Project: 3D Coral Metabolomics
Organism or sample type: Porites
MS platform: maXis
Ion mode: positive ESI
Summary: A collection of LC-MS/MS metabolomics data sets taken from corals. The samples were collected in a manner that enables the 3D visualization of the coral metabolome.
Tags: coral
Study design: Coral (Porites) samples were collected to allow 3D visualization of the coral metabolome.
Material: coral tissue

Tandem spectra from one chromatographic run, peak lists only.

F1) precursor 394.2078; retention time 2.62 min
m/z 394.211=100 392.112=13 382.399=10 379.005=10 360.098=19 358.926=12 332.123=10 320.741=10 319.066=11 315.102=11 313.189=12 309.978=12 269.117=10 268.149=13 255.013=10 246.080=10 228.951=15 227.194=11 219.191=13 216.062=10 215.028=13 211.149=10 210.981=13 191.137=15 190.091=19 180.058=22 178.042=28 171.105=12 159.071=15 158.055=13 150.048=10 139.027=10 137.051=13 121.033=16 117.124=11 86.085=17.

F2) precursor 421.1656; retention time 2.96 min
m/z 421.168=100 418.198=10 404.122=8 392.187=9 391.236=12 391.192=68 365.152=10 363.232=10 363.160=88 359.073=8 358.136=10 347.157=10 343.253=13 340.122=9 319.123=10 316.915=9 314.309=8 305.151=22 272.106=14 265.098=9 260.750=10 254.037=9 241.786=11 226.972=9 224.050=9 216.088=10 196.122=10 192.056=8 179.049=11 159.084=9 152.015=13 132.931=8 119.071=10 115.040=11 89.045=13 84.029=10.

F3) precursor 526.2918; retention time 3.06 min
m/z 526.292=100 523.202=4 523.156=3 518.886=3 509.335=3 493.229=3 458.517=3 446.546=3 444.230=3 433.039=3 431.010=3 404.134=3 377.934=3 373.914=4 372.965=3 366.209=3 344.027=3 334.944=4 330.852=3 324.250=3 302.322=3 293.031=4 292.820=3 289.767=3 272.077=3 265.082=3 225.263=3 223.066=3 211.100=3 187.091=4 180.056=3 146.084=4 138.059=5 123.076=3 111.043=5 80.936=4.

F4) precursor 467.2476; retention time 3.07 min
m/z 467.249=22 465.192=100 459.339=10 459.277=12 436.231=11 435.215=36 408.191=16 407.184=74 363.153=11 350.979=8 350.185=14 349.177=10 346.187=8 345.135=12 340.053=8 305.184=12 299.110=8 268.006=10 260.115=9 253.074=8 234.011=9 229.152=9 226.111=9 221.136=12 194.058=8 186.110=10 177.104=15 177.046=8 176.034=8 175.094=17 165.164=9 157.089=11 147.179=9 133.079=26 124.026=9 89.047=12.

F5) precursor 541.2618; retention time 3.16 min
m/z 541.262=100 539.263=27 538.241=11 523.281=12 523.230=9 512.243=10 509.237=17 483.233=10 480.344=9 477.264=11 440.910=9 407.968=12 391.015=9 387.278=13 379.238=11 370.876=10 342.208=13 339.068=11 337.105=10 336.135=10 300.146=13 287.124=13 259.055=11 254.075=9 254.011=9 246.892=9 229.062=10 221.014=11 200.078=10 180.093=10 173.119=13 157.087=13 151.034=13 140.058=11 110.059=12 96.913=11.

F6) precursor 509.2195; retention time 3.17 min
m/z 509.221=100 493.229=4 480.249=6 463.229=5 453.318=4 453.201=6 452.223=9 451.215=37 451.158=5 451.099=4 434.944=6 407.186=4 393.217=8 391.826=6 389.166=7 366.065=6 365.878=4 363.187=5 349.209=6 349.183=5 345.141=6 337.108=4 337.054=6 327.128=5 301.025=5 296.876=6 296.143=5 249.036=4 225.057=4 223.037=4 199.017=4 167.062=4 164.065=6 120.071=5 110.057=5 90.053=5.

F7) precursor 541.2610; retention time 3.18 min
m/z 541.265=100 539.269=8 516.186=9 481.254=10 478.272=9 429.971=7 396.280=7 381.052=7 380.908=7 380.136=7 358.949=10 353.901=7 344.174=8 338.957=7 321.062=7 304.945=8 298.993=7 295.088=8 283.156=8 282.968=8 281.152=7 270.129=7 263.925=8 261.032=7 251.098=7 249.052=6 243.083=7 240.132=8 240.052=6 228.088=7 227.161=7 223.013=14 185.157=9 159.990=9 136.066=9 123.041=8.

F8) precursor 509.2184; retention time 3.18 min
m/z 509.218=100 493.035=6 487.484=6 479.235=9 477.416=7 465.228=6 454.219=7 453.199=8 452.216=10 451.294=8 451.260=6 451.213=29 447.104=6 433.064=6 429.209=7 379.950=7 379.091=6 366.878=6 363.013=8 338.102=7 337.291=6 332.942=7 318.978=7 252.028=11 242.139=6 229.122=6 227.096=5 216.067=8 213.993=7 197.064=6 196.038=6 193.082=6 192.086=6 187.102=6 164.072=7 112.979=6.

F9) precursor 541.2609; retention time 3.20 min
m/z 541.261=29 539.267=100 538.254=7 470.284=7 469.173=7 466.086=7 439.687=9 433.291=8 410.171=8 398.142=7 365.064=9 345.137=7 342.123=7 337.937=7 330.162=9 309.187=7 301.059=8 293.985=7 291.068=8 279.943=7 278.117=7 255.792=8 249.171=10 241.067=7 229.152=8 225.099=7 211.131=8 209.865=8 206.181=7 183.138=8 182.078=7 173.074=7 152.069=7 123.010=7 116.062=8 82.928=9.

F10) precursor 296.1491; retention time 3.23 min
m/z 294.161=60 280.113=53 274.114=39 252.085=36 237.111=78 237.053=50 234.897=60 225.176=47 221.185=68 221.138=64 219.079=53 208.052=37 205.032=47 195.060=37 193.057=45 183.048=40 176.061=69 175.070=52 163.017=44 161.063=68 153.901=50 149.903=41 149.028=52 148.969=47 147.109=50 146.017=41 141.041=51 137.007=63 136.064=37 133.076=100 125.023=55 111.056=45 105.055=48 95.072=66 86.948=50.

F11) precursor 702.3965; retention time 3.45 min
m/z 702.399=100 700.610=8 690.838=9 688.223=9 667.136=9 647.014=7 633.159=8 614.067=10 599.174=9 578.973=14 573.166=17 551.199=9 531.217=8 530.220=8 501.284=9 484.172=8 476.270=12 459.165=9 430.936=10 405.006=8 383.828=8 380.121=8 377.150=8 369.240=12 338.147=10 334.784=9 293.999=7 247.014=11 223.170=8 211.077=10 206.098=9 183.196=10 178.111=8 151.066=8 134.079=8 133.075=19.

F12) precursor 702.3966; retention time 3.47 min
m/z 702.393=100 699.900=25 682.191=21 659.093=21 657.359=21 650.234=29 645.729=22 636.213=23 604.117=21 578.160=21 547.122=26 545.974=21 542.806=27 518.759=27 463.258=20 460.102=25 459.914=26 446.844=21 440.100=21 400.112=22 378.955=32 368.960=26 361.148=21 360.819=20 356.163=32 348.135=32 346.813=23 339.148=22 315.194=24 310.205=22 310.181=24 302.931=30 267.109=23 201.007=20 198.081=27 169.036=22.

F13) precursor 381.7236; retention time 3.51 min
m/z 379.226=27 359.190=27 358.896=27 347.220=34 340.181=29 281.232=31 277.087=31 270.809=27 251.080=38 250.283=28 221.134=43 218.092=37 191.041=27 188.101=31 177.102=99 166.084=67 146.089=33 144.070=37 134.079=46 133.078=100 123.074=36 105.057=32 102.057=38 96.040=27 89.051=48 87.030=39 82.936=31 80.045=29.

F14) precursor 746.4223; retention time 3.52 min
m/z 746.426=100 743.147=34 742.475=30 705.059=34 685.243=29 676.270=27 656.331=32 620.175=44 609.101=30 600.390=32 575.339=29 566.897=28 538.785=31 536.117=34 517.805=31 490.914=29 482.105=27 445.265=27 434.832=27 421.987=32 415.912=34 415.049=27 376.730=29 373.771=38 365.099=47 347.002=29 312.075=28 293.893=27 279.123=27 269.124=34 247.129=35 238.131=32 219.144=48 209.871=32 203.036=45 200.019=31.

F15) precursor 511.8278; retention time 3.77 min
m/z 509.313=47 509.232=40 472.822=40 466.988=44 458.755=48 442.835=40 442.480=57 436.686=54 429.361=52 397.745=44 394.221=40 370.860=45 356.876=65 341.160=53 311.193=46 271.152=44 269.985=48 248.970=44 243.146=60 240.749=40 239.049=40 221.127=45 219.120=46 199.120=62 190.996=47 188.090=88 180.090=55 177.105=100 166.085=41 146.081=53 134.081=48 133.075=48 131.062=46 113.044=51 102.058=67 87.028=40.

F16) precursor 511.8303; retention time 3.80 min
m/z 510.273=53 510.089=60 497.853=57 497.201=57 479.246=53 466.198=63 439.891=54 432.133=60 425.260=71 395.062=63 391.801=55 379.989=60 367.207=70 347.820=54 340.247=58 337.104=74 303.904=56 300.169=63 288.145=52 284.033=58 281.312=51 273.101=56 260.198=77 239.111=59 222.144=57 221.138=64 207.118=53 188.087=80 178.108=70 177.104=100 175.078=53 164.102=66 134.072=69 133.079=66 111.033=59 103.023=54.

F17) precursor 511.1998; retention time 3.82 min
m/z 511.198=100 509.282=5 479.033=7 466.860=5 445.243=7 440.885=7 420.180=5 390.214=6 388.715=7 371.206=8 367.187=5 365.114=5 361.054=5 357.895=6 350.975=7 340.240=5 330.827=7 329.165=5 315.007=5 303.118=5 261.074=6 259.980=5 253.049=4 243.037=6 228.140=6 211.132=5 209.963=5 202.068=5 194.974=5 193.118=5 178.961=5 168.074=5 136.069=7 133.076=5 117.077=5 100.096=5.

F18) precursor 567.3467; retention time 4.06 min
m/z 560.846=60 531.235=60 530.240=71 510.984=52 507.991=60 488.745=62 478.268=67 476.860=56 471.199=54 471.156=68 467.075=56 458.062=52 449.057=53 443.288=53 439.192=59 432.006=57 414.106=72 400.849=66 389.131=64 377.193=71 371.083=63 365.103=51 337.101=68 299.134=70 293.188=64 210.104=72 160.076=66 158.045=67 155.090=84 133.075=63 131.053=57 124.051=51 111.070=84 103.067=78 102.064=100 89.047=53.

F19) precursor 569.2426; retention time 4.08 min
m/z 569.244=100 561.237=5 548.440=5 540.781=5 537.052=5 525.228=8 480.296=5 425.199=7 407.062=5 393.188=5 390.033=7 386.020=5 360.140=5 353.782=5 343.187=5 341.191=5 339.082=5 279.103=5 259.068=5 256.862=5 233.112=6 227.111=6 227.054=6 211.140=5 209.119=5 196.169=5 167.060=6 164.934=5 155.053=5 154.047=5 148.143=6 133.073=5 125.085=5 125.054=5 119.071=6 95.993=5.

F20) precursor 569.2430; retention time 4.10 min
m/z 569.242=100 567.195=4 552.272=4 548.565=4 513.219=6 468.179=4 465.966=4 440.133=4 435.056=4 425.420=6 417.150=4 412.255=4 406.055=5 405.198=4 402.928=4 389.229=4 376.178=4 375.181=4 371.022=5 365.141=4 355.174=4 341.091=6 337.107=4 334.980=4 331.077=5 321.946=4 317.184=4 312.893=4 298.838=4 291.156=5 285.156=4 282.901=4 271.143=6 262.135=4 243.074=4 211.091=5.

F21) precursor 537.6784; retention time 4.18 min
m/z 434.223=11 423.172=13 421.048=13 419.170=16 405.218=12 373.035=12 331.855=11 327.786=12 318.155=12 311.225=16 310.759=13 287.194=13 260.089=11 243.139=22 239.138=13 221.133=18 210.119=14 178.108=12 177.101=18 167.106=12 166.085=14 165.095=15 159.106=14 155.082=18 146.082=18 144.067=18 142.082=16 135.095=16 133.075=100 125.069=15 124.070=16 118.079=16 102.053=30 89.044=31 87.032=18 73.009=13.

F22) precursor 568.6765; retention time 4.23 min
m/z 565.360=18 551.302=18 536.066=21 521.366=19 509.425=21 502.717=23 500.838=20 472.270=18 438.130=18 437.851=22 419.223=18 401.060=26 355.968=20 355.215=19 313.967=19 302.098=18 292.997=26 286.820=18 265.165=34 252.152=22 222.144=19 221.123=36 216.260=21 210.107=25 199.120=20 192.081=21 188.095=22 155.095=25 146.083=26 142.087=24 133.075=100 124.069=21 117.079=21 111.062=27 102.054=38 89.045=46.

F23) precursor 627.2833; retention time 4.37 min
m/z 627.281=100 625.334=8 597.948=9 544.308=7 540.600=11 521.090=6 503.293=7 502.972=8 495.218=9 485.205=7 426.007=9 419.129=9 415.859=8 415.207=8 382.120=7 380.780=7 374.180=9 370.715=8 346.025=7 339.141=10 337.097=10 337.024=7 326.923=7 320.129=9 311.103=10 306.923=7 293.096=12 288.952=8 277.140=8 236.915=10 234.117=8 230.065=7 176.061=8 163.014=12 132.086=8 104.095=9.

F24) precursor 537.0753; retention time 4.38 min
m/z 324.867=9 296.167=11 283.182=9 281.185=9 263.150=9 255.112=8 239.145=9 235.119=9 232.133=9 221.133=26 199.117=10 196.083=10 191.074=8 190.114=16 188.096=15 178.106=10 177.103=37 175.088=14 175.072=11 169.124=9 167.065=11 166.086=9 155.090=13 146.083=17 144.078=9 144.071=17 134.081=15 133.075=100 125.074=10 124.070=35 117.079=9 111.057=9 102.055=35 89.046=40 75.915=9 54.956=9.

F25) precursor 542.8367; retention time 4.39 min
m/z 473.965=13 458.956=12 342.186=14 309.188=17 283.172=23 265.171=12 254.151=20 238.153=13 232.123=14 223.141=16 221.130=19 206.775=16 204.068=12 199.129=23 188.090=14 182.876=11 178.109=25 177.103=47 175.082=13 167.057=14 166.081=13 164.095=14 164.034=12 159.096=17 157.079=11 155.092=15 144.068=13 142.084=12 135.082=13 133.076=100 124.069=25 111.062=14 102.055=25 101.984=12 89.047=35 87.030=13.

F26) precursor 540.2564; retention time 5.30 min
m/z 497.257=16 496.264=23 465.057=16 463.840=15 389.150=18 372.167=15 368.136=15 332.105=24 331.989=15 317.201=37 306.164=18 296.930=18 292.916=23 269.095=16 251.159=15 235.165=21 232.098=18 225.056=18 224.049=100 217.068=23 204.065=16 187.099=15 180.057=37 179.086=18 179.044=18 176.098=18 173.072=18 170.069=20 167.064=18 150.053=19 136.036=15 121.058=20 119.082=18 115.098=17 101.045=16 95.039=21.

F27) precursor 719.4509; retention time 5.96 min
m/z 568.580=5 538.608=5 491.969=5 452.308=5 419.269=8 404.152=5 387.243=5 387.213=6 386.250=5 385.264=5 385.222=6 384.219=40 383.218=100 382.996=5 382.201=10 381.270=5 381.200=30 361.225=14 360.224=22 359.294=5 359.218=78 357.214=8 354.808=6 351.968=5 331.265=5 313.162=5 294.699=6 287.846=6 258.033=5 241.114=5 181.987=5 178.101=5 173.130=5 155.137=5 147.105=5 117.980=5.

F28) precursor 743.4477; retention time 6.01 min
m/z 688.350=10 649.251=10 527.184=10 516.079=10 473.788=10 441.156=11 425.728=11 422.769=13 409.256=12 409.226=10 406.198=16 405.201=62 389.076=12 387.191=12 386.234=16 385.233=21 383.288=16 383.220=100 382.185=13 381.196=29 369.775=11 359.220=12 355.065=11 345.190=10 343.051=11 342.985=14 313.816=11 267.054=10 217.013=10 215.014=13 204.120=14 198.112=10 167.070=11 157.010=10 148.080=11 123.039=10.

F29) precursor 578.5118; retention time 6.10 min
m/z 563.309=9 559.301=8 517.148=9 491.122=8 462.219=10 455.119=13 436.120=7 435.184=11 433.158=15 406.199=9 405.204=8 397.164=9 387.187=9 383.216=8 362.982=8 357.188=7 344.211=8 340.991=11 332.191=9 312.946=11 312.197=10 289.171=8 271.080=7 269.166=9 257.052=10 254.972=10 246.142=8 243.280=50 242.278=100 241.860=8 239.051=8 220.765=11 217.056=11 213.114=8 125.051=13 109.086=12.

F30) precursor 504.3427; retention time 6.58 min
m/z 502.192=6 485.179=6 447.281=8 446.268=32 445.328=6 445.268=100 422.085=7 418.141=7 389.226=6 378.197=6 365.198=6 355.155=6 348.336=5 347.220=6 340.276=6 339.272=7 330.079=7 329.198=9 312.183=8 255.175=9 244.126=5 229.074=6 222.805=6 192.070=9 181.076=10 169.005=7 151.139=5 151.105=9 149.088=6 146.970=22 118.090=8 105.099=9 104.094=22 101.011=7 87.086=8 86.081=8.

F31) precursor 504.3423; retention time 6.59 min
m/z 475.166=5 446.340=6 446.271=21 445.349=9 445.267=100 401.257=10 398.143=5 389.203=4 385.110=5 382.050=4 377.208=5 369.278=5 365.205=4 353.000=5 343.231=4 318.283=4 271.173=6 259.077=5 237.068=5 213.083=4 165.049=8 157.935=5 155.095=7 146.974=5 135.108=6 125.085=4 112.053=5 107.067=4 105.097=5 104.094=18 86.081=7.

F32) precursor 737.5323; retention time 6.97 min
m/z 393.234=9 391.268=4 390.270=20 389.264=87 373.257=5 372.257=27 371.254=100.

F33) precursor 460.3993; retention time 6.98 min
m/z 460.399=100 443.237=9 431.262=11 423.286=9 423.245=10 420.225=7 405.226=8 387.211=8 385.172=10 343.209=11 338.098=9 331.116=13 315.222=9 294.316=7 279.970=9 269.140=10 263.099=10 253.106=8 241.181=8 236.139=10 234.081=8 229.137=10 221.005=11 219.144=10 218.133=10 217.936=11 213.125=13 206.189=12 165.118=11 145.093=12 144.089=9 123.075=10 119.077=11 109.087=10 101.043=10 87.028=8.

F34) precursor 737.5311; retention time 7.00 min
m/z 734.388=5 419.822=5 411.299=5 406.229=5 405.216=7 399.004=5 394.242=7 393.236=32 391.280=4 391.221=5 390.267=16 389.264=100 387.222=11 387.185=6 387.149=9 385.235=4 373.260=14 372.257=24 371.255=75 370.719=4 369.212=5 367.766=5 364.818=6 362.825=9 361.873=8 360.823=11 355.219=5 349.266=4 303.184=9 247.727=5 212.077=5 197.108=5 192.100=5 174.127=5 173.121=6 137.079=4.

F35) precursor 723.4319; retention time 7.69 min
m/z 721.403=15 719.482=11 579.139=12 533.357=11 507.309=10 498.607=13 481.328=12 396.181=12 378.954=11 375.222=10 374.214=31 373.296=13 373.208=100 372.159=10 371.165=15 354.915=20 352.911=17 343.021=10 330.852=11 317.941=11 298.999=10 297.928=12 291.987=11 284.951=10 275.052=12 246.907=10 245.949=10 244.915=10 239.944=12 239.729=12 239.230=10 200.984=13 190.941=12 188.944=12 172.875=11 110.123=11.

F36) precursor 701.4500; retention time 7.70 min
m/z 699.358=5 625.119=5 541.422=5 541.302=5 517.930=5 426.699=6 421.268=5 388.205=7 375.222=12 374.211=15 373.825=5 373.209=100 373.151=5 372.163=7 371.202=7 371.163=7 371.151=13 370.263=7 369.199=5 367.175=5 352.212=6 344.952=5 329.115=5 320.944=7 315.186=5 310.772=5 304.889=5 273.800=5 245.145=7 240.092=6 219.102=5 217.164=6 181.033=6 151.998=8 133.089=6 131.071=9.

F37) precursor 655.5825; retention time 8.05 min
m/z 340.289=17 339.285=100 337.101=11.

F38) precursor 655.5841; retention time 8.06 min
m/z 340.285=23 339.284=100 337.105=10.

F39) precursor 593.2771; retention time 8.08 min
m/z 593.275=100 591.375=4 591.270=7 591.263=3 589.385=5 588.965=4 576.255=5 575.268=3 565.270=8 535.294=4 535.251=3 534.258=7 533.251=10 516.657=4 505.224=5 493.250=5 492.255=4 491.188=3 477.299=4 477.219=5 473.233=3 462.242=5 460.217=4 447.224=4 434.240=5 431.213=4 406.031=4 363.225=4 359.827=5 337.105=3 290.038=4 281.100=4 256.811=4 198.863=3 195.135=3 184.876=4.

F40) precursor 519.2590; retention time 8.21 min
m/z 519.258=100 517.224=7 517.166=6 503.336=8 501.104=6 411.778=8 407.248=8 389.129=6 385.128=6 383.947=7 379.732=6 367.377=7 357.943=6 345.950=8 344.971=7 338.927=7 327.238=6 319.112=6 317.243=7 315.189=8 308.764=7 308.027=6 301.172=7 298.971=7 282.109=6 273.054=6 263.111=9 249.035=6 244.971=6 233.075=12 226.128=8 209.091=11 199.886=13 174.001=8 173.126=6 161.848=8.
